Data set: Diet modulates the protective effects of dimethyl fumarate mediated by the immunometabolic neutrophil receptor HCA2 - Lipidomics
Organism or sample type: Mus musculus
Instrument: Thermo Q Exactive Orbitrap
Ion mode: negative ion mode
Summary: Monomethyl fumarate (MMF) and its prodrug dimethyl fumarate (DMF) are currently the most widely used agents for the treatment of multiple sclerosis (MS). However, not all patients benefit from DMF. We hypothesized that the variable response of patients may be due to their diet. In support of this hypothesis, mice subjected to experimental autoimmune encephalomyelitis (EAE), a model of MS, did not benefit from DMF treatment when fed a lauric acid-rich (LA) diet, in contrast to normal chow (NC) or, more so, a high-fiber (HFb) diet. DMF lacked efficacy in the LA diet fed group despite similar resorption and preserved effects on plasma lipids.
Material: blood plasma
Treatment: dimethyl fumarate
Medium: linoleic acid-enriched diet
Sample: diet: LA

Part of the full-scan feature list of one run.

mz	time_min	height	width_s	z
1056.866	19.99	4.5e4	9	-
796.745	20.04	7.1e4	10	-
752.718	20.04	4.5e4	9	-
750.739	20.07	4.6e4	10	-
1041.864	20.12	4.7e4	19	1
1119.913	20.16	1.7e5	24	1
1187.897	20.16	4.9e4	21	1
534.927	20.25	3.7e5	38	1
633.115	20.25	8.4e4	38	1
512.879	20.25	7.2e4	35	-
548.943	20.25	6.1e4	38	-
1002.853	20.25	6.1e4	8	1
769.091	20.25	5.9e4	50	1
442.895	20.25	5.8e4	35	-
1080.905	20.29	1.1e5	13	1
616.930	20.29	9.5e4	35	-
701.103	20.29	7.6e4	51	1
562.900	20.29	6.0e4	32	-
1390.054	20.34	7.9e4	19	1
1107.912	20.34	4.2e4	33	-
978.853	20.38	4.9e5	13	1
918.811	20.38	1.1e5	77	1
968.824	20.38	9.9e4	11	1
728.863	20.38	9.8e4	87	-
716.845	20.38	7.5e4	78	-
820.895	20.38	7.1e4	87	-
995.843	20.38	6.9e4	17	-
834.853	20.38	6.3e4	80	-
928.838	20.43	3.0e5	25	1
704.429	20.43	1.5e5	19	1
676.398	20.43	1.4e5	17	-
714.458	20.43	1.3e5	28	1
732.460	20.43	8.4e4	17	1
742.489	20.43	7.3e4	28	1
1110.908	20.43	7.0e4	14	1
648.366	20.43	6.7e4	19	1
658.395	20.43	6.6e4	17	-
903.822	20.43	5.1e4	22	-
666.369	20.43	5.0e4	19	-
770.521	20.43	4.9e4	25	-
760.492	20.43	4.3e4	25	-
593.590	20.43	4.2e4	59	-
1137.928	20.43	4.1e4	13	1
694.401	20.43	4.0e4	45	-
1094.922	20.47	3.7e5	11	-
952.838	20.47	1.7e5	14	1
850.823	20.47	1.2e5	80	1
1162.909	20.47	1.1e5	11	-
864.839	20.47	7.8e4	82	-
1015.835	20.47	6.8e4	16	-
945.828	20.47	5.8e4	22	1
944.818	20.47	5.4e4	14	-
568.842	20.47	5.3e4	35	-
1054.785	20.47	5.2e4	77	-
1084.893	20.47	5.0e4	11	1
905.068	20.47	5.0e4	91	1
954.851	20.52	1.8e5	14	1
876.802	20.52	1.0e5	17	1
796.851	20.52	8.1e4	88	-
704.819	20.52	5.1e4	41	-
1024.859	20.52	5.1e4	25	-
768.903	20.52	4.5e4	96	-
1189.911	20.56	2.2e5	22	1
1257.896	20.56	1.4e5	19	1
1325.884	20.56	9.8e4	14	1
561.562	20.56	9.7e4	11	1
1393.871	20.56	8.0e4	14	1
1461.860	20.56	7.1e4	14	1
1529.847	20.56	5.7e4	14	1
1597.833	20.56	4.3e4	11	1
1121.923	20.61	7.3e5	25	1
1231.881	20.61	9.5e4	25	1
1299.868	20.61	6.3e4	25	1
948.863	20.61	5.6e4	14	1
1367.855	20.61	5.2e4	25	1
998.877	20.61	4.1e4	14	1
1435.842	20.61	4.0e4	25	1
1095.907	20.66	5.8e5	30	1
1163.896	20.66	1.5e5	28	1
1108.936	20.66	9.0e4	11	-
974.877	20.66	4.6e4	17	-
361.163	20.70	6.6e5	44	1
293.176	20.70	1.6e5	106	1
966.851	20.70	1.5e5	14	1
1069.890	20.70	1.1e5	20	1
438.098	20.70	9.4e4	11	-
352.853	20.70	7.6e4	8	-
428.069	20.70	6.6e4	11	-
366.869	20.70	6.2e4	8	-
420.841	20.70	5.3e4	8	-
434.856	20.70	4.1e4	11	-
366.905	20.70	3.9e4	11	-
1053.886	20.75	2.3e5	11	1
1004.866	20.75	6.3e4	14	1
956.866	20.80	2.9e5	22	1
943.854	20.80	4.4e4	19	-
930.851	20.84	3.0e5	19	1
961.788	20.84	7.2e4	11	1
1430.010	20.84	4.9e4	22	1
588.898	20.89	9.3e5	16	1
